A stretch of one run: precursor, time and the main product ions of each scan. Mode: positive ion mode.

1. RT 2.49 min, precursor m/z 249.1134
Vs, above 50% of base peak: [133.050	190.067	116.068	213.113	171.077	182.990	171.115	187.016	233.020	159.076	215.107]
S, 15-50%: [233.071	107.081	161.062]

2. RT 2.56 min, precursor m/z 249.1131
Vs, above 50% of base peak: [249.114]
S, 15-50%: [187.079	199.077	171.084	160.050	219.014	200.090]
M, 4-15%: [193.064	169.068	175.036	175.072	207.061	124.994	161.060	188.085	195.119	158.996	156.048	159.085	170.998	175.108	135.005]

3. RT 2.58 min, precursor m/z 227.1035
Vs, above 50% of base peak: [227.104]
S, 15-50%: [210.159	207.053	221.909]
M, 4-15%: [93.071	99.077	161.061	127.069	171.026	186.090	109.098	187.028	190.126	209.151	169.089	139.116]

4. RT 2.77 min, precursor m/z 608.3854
Vs, above 50% of base peak: [608.393]
S, 15-50%: [133.083	591.365	547.327]
M, 4-15%: [177.111	548.341	89.059	592.347	605.359	441.287	221.136	321.187	365.154	592.404	161.121	606.240	178.123	431.167	295.123	323.208	547.370	591.443]

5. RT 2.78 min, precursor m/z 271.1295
Vs, above 50% of base peak: [271.129]
S, 15-50%: [233.066	249.117]
M, 4-15%: [219.108	191.057	207.021	194.110	228.107	234.122	229.177	218.114	189.043	229.223	207.057	267.051	197.084	196.077	215.082	230.217	243.252	252.255	133.089]

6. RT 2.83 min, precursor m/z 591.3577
Vs, above 50% of base peak: [591.365]
S, 15-50%: [177.115	133.088	309.193	133.071]
M, 4-15%: [221.132	197.085	175.101	573.355	219.129	441.285	503.319	303.080	327.209	249.120	485.296	311.209	89.065	265.159	242.121	310.198	89.048]

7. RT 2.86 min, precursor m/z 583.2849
Vs, above 50% of base peak: [583.287]
M, 4-15%: [525.283]
W, below 4%: [526.278	181.047	580.265	548.340	173.060	379.088	339.106	275.115	314.100	213.086	249.110	581.273	430.183	525.239	123.078	273.968	231.084	338.116	322.131	323.150]

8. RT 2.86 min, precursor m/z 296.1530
Vs, above 50% of base peak: [89.059	265.154	259.210	212.005	177.110	121.034	133.086]
S, 15-50%: [195.064	293.117	221.124	237.083	219.073	235.128	233.061	195.977	81.064	159.115	279.132	211.083	260.181	279.167	255.070]

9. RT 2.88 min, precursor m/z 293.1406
Vs, above 50% of base peak: [293.136]
S, 15-50%: [277.092]
M, 4-15%: [253.088	196.093	251.117	278.104	275.188	276.158	133.081	249.111	233.069	251.091	170.081	169.044	189.052	227.105	177.116	191.085	277.137	181.167	252.078	187.026]

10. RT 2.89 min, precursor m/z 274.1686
Vs, above 50% of base peak: [133.084]
S, 15-50%: [89.058	178.113	177.108	91.063	175.095	237.152	181.153	211.985	208.002	272.251	255.184]
M, 4-15%: [258.151	98.099	257.240]

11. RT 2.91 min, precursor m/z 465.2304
Vs, above 50% of base peak: [465.226]
S, 15-50%: [463.231	173.131	183.109	119.046]
M, 4-15%: [268.162	283.150	251.129	410.258	249.106	370.160	137.022	259.110	445.188	264.106	283.177	453.245	181.097	291.108	313.087	334.134	461.212]

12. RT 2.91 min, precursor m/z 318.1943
Vs, above 50% of base peak: [133.085	177.112	89.061]
S, 15-50%: [221.138]
M, 4-15%: [134.091	245.146	151.038	99.074	145.048	299.153	181.054	259.046	164.103	152.104	193.002	157.048	193.122	88.970	179.104	265.193	301.155	283.166]

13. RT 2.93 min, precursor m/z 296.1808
Vs, above 50% of base peak: [133.085	177.111]
S, 15-50%: [89.059	221.136]
M, 4-15%: [134.090	131.070	178.114	222.137	133.064	164.103	279.129	124.082	283.183	257.247	90.061	146.993	205.049	151.097	155.101	215.079	237.093	265.162]

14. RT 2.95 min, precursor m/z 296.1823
Vs, above 50% of base peak: [133.084	89.058	177.112]
M, 4-15%: [265.163	283.175	221.142	175.092	134.092	155.097	178.113	131.075	146.092	124.078	135.080]
W, below 4%: [194.998	102.065	199.121	279.149	164.103	107.069	285.176	141.087]

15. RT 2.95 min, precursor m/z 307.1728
Vs, above 50% of base peak: [133.082	89.058	177.111	221.137	283.168	291.133]
S, 15-50%: [271.137	191.080	121.035	181.115	287.150	175.094	273.121	188.096	144.059	173.134	91.056	135.063	178.112	210.118	220.143	139.054]

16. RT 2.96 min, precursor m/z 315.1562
Vs, above 50% of base peak: [149.060	315.154]
S, 15-50%: [233.069	133.082	181.055	207.055	251.082	221.143	189.037	237.095	177.113]
M, 4-15%: [111.072	307.172	166.083	196.084	211.073	150.065	298.201	89.064	271.130	209.060	182.054]

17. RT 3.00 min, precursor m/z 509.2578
Vs, above 50% of base peak: [509.259	267.158]
S, 15-50%: [181.049]
M, 4-15%: [343.097	133.089	158.095	167.071	507.261	199.062	311.121	329.081	270.171	373.083	166.056	194.159	213.191]
W, below 4%: [149.094	237.125	339.222	263.100	250.155	182.048]

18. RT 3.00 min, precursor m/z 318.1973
Vs, above 50% of base peak: [133.086	177.115	89.061]
S, 15-50%: [221.146]
M, 4-15%: [134.092	135.085	216.080	283.185	102.074	265.167	87.044	90.064	221.050	220.128	199.125	150.048	293.100	132.070	243.154	161.060	181.056	161.037]

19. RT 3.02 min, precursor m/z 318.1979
Vs, above 50% of base peak: [133.085	89.059	177.113]
S, 15-50%: [221.133]
M, 4-15%: [134.089	155.103	175.101	87.038	195.122	283.181	102.068	151.094	265.166	146.094	284.158	240.154	219.143	222.133	223.179	124.072	296.182	90.063]

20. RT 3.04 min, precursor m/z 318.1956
Vs, above 50% of base peak: [133.085	89.058	177.112]
S, 15-50%: [283.177	155.104	175.094	301.158	221.130	131.064	141.056]
M, 4-15%: [242.134	90.063	222.151	150.063	318.192	296.176	260.247	87.046	193.077	259.148	309.198	203.146]

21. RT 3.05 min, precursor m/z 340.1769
Vs, above 50% of base peak: [133.085	89.059	177.111	340.182]
S, 15-50%: [239.149	131.070	265.157	283.162	199.121	175.092	338.200	262.988	141.051	266.107	214.065	167.032	235.113	88.043	222.145	306.141	80.052]
M, 4-15%: [263.160]

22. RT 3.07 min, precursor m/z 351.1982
Vs, above 50% of base peak: [89.060	177.109	133.086]
S, 15-50%: [283.170	175.096	173.083]
M, 4-15%: [290.113	159.088	124.998	299.164	312.068	323.173	333.204	233.068	249.142	222.011	123.039	210.111	236.155	232.134	188.098	166.086]

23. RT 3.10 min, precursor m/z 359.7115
Vs, above 50% of base peak: [133.084	177.111]
S, 15-50%: [89.057	351.197	166.091	277.090	188.102	163.075]
M, 4-15%: [227.175	221.137	144.074	303.107	319.134	90.061	132.087	251.072	191.044	240.100	258.108	189.051	192.093	263.072]

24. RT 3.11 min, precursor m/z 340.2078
Vs, above 50% of base peak: [89.060	133.084]
S, 15-50%: [177.109	338.109	195.119	221.137	327.206	178.110	199.120]
M, 4-15%: [155.099	338.193	239.146	179.111	131.064	173.073	189.103	88.043	199.054	279.143	318.820	103.070	175.101]

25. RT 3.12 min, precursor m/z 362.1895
Vs, above 50% of base peak: [177.112	133.085	89.058]
S, 15-50%: [221.134	149.055]
M, 4-15%: [309.201	328.214	107.075	99.042	300.131	155.102	267.122	299.115	134.065	327.214	182.093	199.104	216.124	164.076	236.173	327.158	151.094]

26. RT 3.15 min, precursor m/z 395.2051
Vs, above 50% of base peak: [395.207	177.111	133.081	89.059]
S, 15-50%: [213.064	199.091	134.087	393.217	232.131	90.059	111.086	211.106	279.113	266.141	309.199]
M, 4-15%: [353.109	388.255	293.139	231.064	352.189	87.042	283.091]

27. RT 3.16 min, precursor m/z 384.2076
Vs, above 50% of base peak: [133.084	384.204]
S, 15-50%: [177.109	89.063	221.145	382.169	232.113	134.081	283.192	374.242]
M, 4-15%: [102.078	211.166	308.219	326.194	129.054	131.078	194.118	199.132	236.161	267.038	277.101	373.690]

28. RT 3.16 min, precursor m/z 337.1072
Vs, above 50% of base peak: [337.111]
M, 4-15%: [245.068	166.091	102.028	100.077	179.098	121.048	174.975	129.060	215.036	315.165	187.975	276.168	277.040	324.171	331.347	320.167	101.991	279.154	229.079	209.123]
W, below 4%: [335.193]

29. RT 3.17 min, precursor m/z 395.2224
Vs, above 50% of base peak: [133.074	221.148	393.181	283.179	319.199]
S, 15-50%: [87.034	167.068	188.108	279.158	89.060	232.125	138.057	287.149	321.155	349.233	357.170	226.993	163.108	357.116	175.074	370.078	119.078]

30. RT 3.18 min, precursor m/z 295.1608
Vs, above 50% of base peak: [295.165]
S, 15-50%: [277.152]
M, 4-15%: [121.041	255.232	208.084	81.071	153.060	133.086	156.083	233.087	241.196	157.119	183.016	278.175	181.053	266.129]
W, below 4%: [167.107	93.041	279.132	250.185	237.219	277.111]

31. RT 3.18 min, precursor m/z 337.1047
Vs, above 50% of base peak: [337.108]
S, 15-50%: [335.183]
M, 4-15%: [303.132	274.185	333.125	277.108	152.107	317.211	274.139	259.177]
W, below 4%: [173.051	335.221	241.147	163.095	331.213]

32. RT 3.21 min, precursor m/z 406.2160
Vs, above 50% of base peak: [89.059	177.110	133.083	406.215]
S, 15-50%: [395.722	327.169	243.138	129.068	243.150	266.175	351.219	283.212	137.058	199.136	389.155	167.086	87.042	235.085	233.072	199.122	285.098	127.075]

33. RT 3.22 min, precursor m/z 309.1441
Vs, above 50% of base peak: [309.143	291.135]
M, 4-15%: [292.135	273.119	121.036]
W, below 4%: [307.147	99.078	247.138	133.106	191.145	265.178	211.175	293.135	131.070	101.055	253.083	173.090	274.132	233.188	127.068	133.081	167.138]

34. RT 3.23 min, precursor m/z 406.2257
Vs, above 50% of base peak: [133.084	89.057	177.107]
S, 15-50%: [175.094	371.224	205.082	209.135	189.084	203.065	167.089]
M, 4-15%: [265.152	178.109	167.071	204.113	117.089	221.124	233.112	284.177	103.075	165.069	151.090	195.127]

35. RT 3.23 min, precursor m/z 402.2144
Vs, above 50% of base peak: [103.039	133.083	177.117	134.088	175.095	233.079	89.057	171.133	187.060]
S, 15-50%: [309.187	97.066	192.088	275.100	362.116	235.077	216.136	219.137	87.047	207.068	385.252	141.086	163.072]

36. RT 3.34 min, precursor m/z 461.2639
Vs, above 50% of base peak: [133.087]
S, 15-50%: [177.118	89.060	177.106	131.075	87.042]
M, 4-15%: [134.088	254.169	187.065	427.222	168.097	459.266	125.100	251.135	371.228	450.786	135.087	162.052	232.156	232.114	253.153	117.097]

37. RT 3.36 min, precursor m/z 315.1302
Vs, above 50% of base peak: [149.061]
S, 15-50%: [150.067	297.142]
M, 4-15%: [149.022	288.164	251.106	243.126	313.232	225.090	279.141	242.083	281.204	105.036	152.945	151.027	301.082	227.070	227.086	313.194	201.130	220.204]
W, below 4%: [175.069]

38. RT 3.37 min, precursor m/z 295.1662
Vs, above 50% of base peak: [295.169]
S, 15-50%: [277.151	211.134]
M, 4-15%: [278.162	259.153	187.117	277.200	111.075	159.087	229.111	209.122	227.040	123.081	135.080	177.097	293.174	242.142	198.180	197.133]
W, below 4%: [249.115	261.188	121.036]

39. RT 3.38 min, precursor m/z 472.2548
Vs, above 50% of base peak: [133.086	177.118	89.062]
S, 15-50%: [239.157	348.137	455.194	221.146]
M, 4-15%: [255.123	334.159	251.160	173.078	160.976	386.249	223.142	131.079	287.147	221.121	295.170	470.310	151.101	162.118	411.100]

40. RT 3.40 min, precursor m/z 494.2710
Vs, above 50% of base peak: [494.268	133.089	89.059]
S, 15-50%: [221.136	177.107	475.233	309.194	153.072	487.176	312.228	327.213	243.131	491.298]
M, 4-15%: [181.118	287.127	265.175	165.063	303.144	328.102	361.179	260.110	261.136]

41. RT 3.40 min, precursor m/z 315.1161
Vs, above 50% of base peak: [149.059	279.135	211.072]
S, 15-50%: [297.140	149.080	167.066	287.171	189.071	210.060	212.076	131.071	154.061	187.093	212.023]
M, 4-15%: [149.040	269.178	150.026	225.093	127.109	275.152	208.031	298.106]

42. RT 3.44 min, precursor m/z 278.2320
Vs, above 50% of base peak: [278.230]
S, 15-50%: [232.166	186.180]
M, 4-15%: [211.067	166.099	191.084	185.099	95.052	260.218	205.101	137.093	187.176	232.081	146.070	198.186	225.092	230.994	259.173	243.171	172.166	233.161	139.045]

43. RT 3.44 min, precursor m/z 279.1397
Vs, above 50% of base peak: [232.172	279.143	186.181]
S, 15-50%: [212.080	243.173	92.063	277.066	211.083	208.218	190.097	225.094	93.074	166.110	195.079	95.080	259.055	107.045	269.166	193.149	226.091	231.219	255.126]

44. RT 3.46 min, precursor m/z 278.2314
Vs, above 50% of base peak: [278.233]
S, 15-50%: [186.180]
M, 4-15%: [230.213	175.149	145.095	132.118	167.106	117.085	239.109	217.094	199.026	261.109]
W, below 4%: [194.034	233.127	259.098]

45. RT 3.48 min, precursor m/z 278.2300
Vs, above 50% of base peak: [278.230]
S, 15-50%: [186.183]
M, 4-15%: [230.212	205.088	199.081	190.170	261.180]
W, below 4%: [207.095	137.094	151.107	234.133	209.164	231.218	240.160	260.167	103.059	251.125	137.127	233.117	97.022]

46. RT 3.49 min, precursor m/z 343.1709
Vs, above 50% of base peak: [343.174]
S, 15-50%: [163.076]
M, 4-15%: [105.026	181.041	311.182	325.214	291.156	170.086]
W, below 4%: [225.126	221.113	325.199	105.068	164.073	123.074	243.154	191.071	275.161	280.137	89.057	307.201	327.193	254.087]

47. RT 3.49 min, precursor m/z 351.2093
Vs, above 50% of base peak: [351.209]
M, 4-15%: [349.156	167.074	349.193	181.046	269.183	139.071	201.990	151.067	289.138	123.076	185.018	292.029	255.145	273.117	332.259	184.100	315.168	174.084	174.145	339.133	195.113]

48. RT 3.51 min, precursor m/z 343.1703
Vs, above 50% of base peak: [163.078]
S, 15-50%: [181.051	106.036	327.191	325.196	113.092	164.084	109.024	291.204	97.100	237.160	99.044	310.167	124.086	195.114	273.185	303.184	263.103	341.266	187.158	309.195	201.013]

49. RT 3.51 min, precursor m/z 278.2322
Vs, above 50% of base peak: [186.180	230.206	183.089]
S, 15-50%: [104.072	181.072	231.207	205.095	173.128	156.091	190.177]
M, 4-15%: [261.044]

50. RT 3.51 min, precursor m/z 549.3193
Vs, above 50% of base peak: [177.111	89.057	133.087]
S, 15-50%: [133.075	265.162	178.115	221.127	263.201	239.146]
M, 4-15%: [538.976	199.129	87.041	170.108	203.037	131.052	244.152	361.146	307.115	266.171	273.145	547.333	327.201]

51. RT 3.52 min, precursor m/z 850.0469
Vs, above 50% of base peak: [808.004]
S, 15-50%: [808.141	808.977	141.093	387.208	583.963	109.070	117.074	563.974	275.050	107.046	111.082	125.065]
M, 4-15%: [390.933	403.251	384.233	507.193	205.129	249.175	339.200	169.097	339.111]

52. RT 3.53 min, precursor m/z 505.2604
Vs, above 50% of base peak: [189.116	503.283	246.130	181.051	89.054	176.063	133.087]
S, 15-50%: [121.065	152.026	297.113	315.094	342.190	451.277	171.071	225.000	247.077	347.178	111.061	263.057	211.101	273.122	443.274]

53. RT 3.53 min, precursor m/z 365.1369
Vs, above 50% of base peak: [365.135]
S, 15-50%: [309.170	363.188	167.069	279.152	363.230	135.113	174.064	199.105	249.120]
M, 4-15%: [347.071	347.173	251.111	168.065	207.098	211.119	292.168	349.195	260.109	316.258	177.050	267.163]

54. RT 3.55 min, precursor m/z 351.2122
Vs, above 50% of base peak: [351.214]
S, 15-50%: [335.148]
M, 4-15%: [291.115	349.198	179.063	139.050	210.173	327.220	181.128	165.057	195.135	331.219	111.079	263.127	333.285	159.122	221.062	241.132	219.080	152.064	175.091	349.261]

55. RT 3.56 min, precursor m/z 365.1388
Vs, above 50% of base peak: [365.140]
S, 15-50%: [363.184	249.152	347.216	254.179]
M, 4-15%: [177.094	187.125	305.127	359.266	125.095	205.153	333.138	163.083	193.086	123.045	130.049	165.090	183.041	189.123	303.182	336.241	271.138]

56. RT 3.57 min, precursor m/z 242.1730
Vs, above 50% of base peak: [242.170]
S, 15-50%: [198.154	201.152	200.162	165.089]
M, 4-15%: [102.964	176.147	214.184	183.138]

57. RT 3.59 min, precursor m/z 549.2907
Vs, above 50% of base peak: [549.292]
M, 4-15%: [547.274	337.105	179.100	339.122	307.102	133.087	222.969	177.110	229.923	242.909	207.086	306.134	181.042	218.110	109.067	321.171	219.139	248.155	208.159	161.059	289.193]

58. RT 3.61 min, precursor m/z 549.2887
Vs, above 50% of base peak: [549.288]
S, 15-50%: [339.114	207.061]
M, 4-15%: [166.027	527.071	391.210	309.106	233.079	220.134	314.155	257.189	133.980	171.133	210.083	533.313	489.163	283.074	187.070	241.080	337.103	464.252	161.090]

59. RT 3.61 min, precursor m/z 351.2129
Vs, above 50% of base peak: [351.210]
S, 15-50%: [349.198]
M, 4-15%: [249.058	123.080	235.134	163.111	251.124	211.133	169.100	199.035	310.081	333.206	271.158	349.272	277.155	317.177	153.091	332.143	321.205	298.082	183.104	315.189]

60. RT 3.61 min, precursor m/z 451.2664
Vs, above 50% of base peak: [449.251	141.093	431.276]
S, 15-50%: [103.037	192.083	131.070	333.209	241.142	99.043	352.200	445.093	265.078	448.296	133.087	336.998	351.191	87.038	107.084	293.129	295.157	180.990	433.259]

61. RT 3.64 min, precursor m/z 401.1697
Vs, above 50% of base peak: [401.175]
S, 15-50%: [217.095	383.169	205.092]
M, 4-15%: [330.123	372.130	247.103	269.083	339.078	384.129	233.056	327.090	352.117	147.107	162.066	124.079	159.055	268.030	399.166	143.105	267.142	240.124]

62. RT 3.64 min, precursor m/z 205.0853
Vs, above 50% of base peak: [205.081	173.056]
S, 15-50%: [145.110	190.056	145.057]
M, 4-15%: [174.054]

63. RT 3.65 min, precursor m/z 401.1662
Vs, above 50% of base peak: [401.167	167.067	217.080]
S, 15-50%: [383.161	330.103	399.187	383.137	131.071	230.104	116.025	232.122	290.096	304.161	337.135	159.113	181.087	262.100	235.054	283.041	366.210	205.077	399.321]

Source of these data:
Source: Homo sapiens
MS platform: maXis
Preparation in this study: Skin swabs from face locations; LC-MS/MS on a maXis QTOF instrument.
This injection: material: facial skin swab; time: day 1, 4 hours after first use; treatment: Colgate facial cleanser
Data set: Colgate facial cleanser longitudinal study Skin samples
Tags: Facial cleanser, skin, temporal
Repository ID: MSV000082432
